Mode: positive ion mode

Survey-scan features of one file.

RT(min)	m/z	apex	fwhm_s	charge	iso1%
1.88	346.055	1.6e2	5	-	-
1.88	166.060	4.7e1	5	-	-
1.88	308.085	4.7e1	3	-	-
1.89	101.022	1.2e2	5	-	-
1.89	269.162	5.7e1	4	-	-
1.95	132.100	3.5e2	5	-	-
1.95	133.107	4.5e1	3	-	-
1.98	269.107	6.3e2	3	1	18
2.01	141.959	5.3e1	12	-	-
2.04	133.107	6.1e1	4	-	-
2.05	132.097	5.2e2	3	-	-
2.05	152.055	2.9e2	3	-	-
2.09	141.959	6.2e1	27	-	-
2.11	346.112	1.2e2	4	-	-
2.16	229.153	7.9e1	4	-	-
2.27	296.124	6.3e1	3	-	-
2.30	538.124	6.6e1	3	-	-
2.31	113.964	5.4e1	20	-	-
2.39	217.155	5.7e1	2	-	-
2.46	113.965	5.6e1	11	-	-
2.55	120.076	6.2e2	3	-	-
2.55	167.091	1.6e2	3	-	-
2.55	121.083	1.1e2	3	-	-
2.55	149.061	5.3e1	3	-	-
2.55	131.048	4.4e1	4	1	9
2.59	137.062	5.0e1	3	-	-
2.60	368.097	5.5e1	3	-	-
2.64	384.118	8.5e1	3	-	-
2.65	113.964	5.5e1	20	-	-
2.66	141.958	4.5e1	7	-	-
2.67	281.151	1.1e2	2	-	-
2.68	128.952	4.8e1	37	-	-
2.71	220.118	3.3e2	3	-	-
2.73	219.133	1.5e2	3	-	-
2.77	141.961	4.8e1	13	-	-
2.79	141.958	5.3e1	5	-	-
2.85	203.141	7.8e1	3	-	-
2.89	128.953	5.0e1	10	-	-
2.92	474.175	2.9e2	3	-	-
2.92	319.142	4.7e1	4	-	-
2.97	130.967	6.3e1	86	-	-
3.00	158.962	1.2e2	118	-	-
3.01	128.955	4.6e1	5	-	-
3.03	239.149	6.2e1	2	-	-
3.04	298.099	6.8e1	4	-	-
3.10	235.145	2.2e2	3	-	-
3.11	229.154	5.2e1	6	-	-
3.14	449.199	9.1e1	4	-	-
3.15	128.952	5.2e1	17	-	-
3.19	188.067	6.3e2	4	-	-
3.20	205.097	3.3e2	3	-	-
3.21	307.168	6.2e1	4	-	-
3.21	593.197	5.2e1	2	-	-
3.26	561.239	1.3e2	3	-	-
3.30	359.231	4.9e1	3	-	-
3.34	265.155	6.5e1	2	-	-
3.34	757.223	5.1e1	3	-	-
3.35	231.171	2.0e2	3	-	-
3.37	599.158	6.0e1	5	-	-
3.39	113.965	5.9e1	30	-	-
3.42	128.953	5.4e1	12	-	-
3.42	147.044	4.7e1	5	-	-
3.51	611.154	7.9e1	4	-	-
3.51	141.961	4.9e1	27	-	-
3.59	1214.202	7.1e1	2	-	-
3.59	680.062	5.6e1	3	-	-
3.60	582.152	1.9e3	3	1	34
3.60	1161.289	2.3e2	2	1	56
3.60	613.138	9.6e1	3	-	-
3.60	607.600	7.4e1	4	1	48
3.60	634.066	5.8e1	3	1	65
3.60	327.207	5.2e1	3	-	-
3.60	681.074	4.9e1	2	-	-
3.61	436.179	5.2e1	7	-	-
3.63	436.173	7.0e1	5	-	-
3.64	177.055	1.0e2	3	-	-
3.66	467.118	1.1e2	4	-	-
3.66	449.107	1.0e2	3	-	-
3.68	128.952	5.1e1	23	-	-
3.68	293.123	5.0e1	2	-	-
3.70	113.965	6.3e1	19	-	-
3.70	743.197	5.4e1	4	-	-
3.75	141.961	4.5e1	32	-	-
3.75	130.967	6.0e1	17	-	-
3.79	582.151	3.4e3	4	1	33
3.79	1161.282	3.1e2	3	1	69
3.79	1214.201	1.5e2	4	1	86
3.79	1743.424	9.6e1	2	-	-
3.79	607.601	9.5e1	3	-	-
3.79	1796.364	4.5e1	2	-	-
3.80	580.136	2.0e2	4	-	-
3.80	613.139	1.7e2	6	-	-
3.80	579.132	1.6e2	4	-	-
3.80	563.136	1.4e2	3	-	-
3.80	608.104	1.3e2	3	2	60
3.80	680.063	7.9e1	4	-	-
3.80	597.140	6.7e1	4	-	-
3.80	293.119	5.3e1	2	-	-
3.81	580.142	1.5e2	4	-	-
3.83	388.251	4.7e1	2	-	-
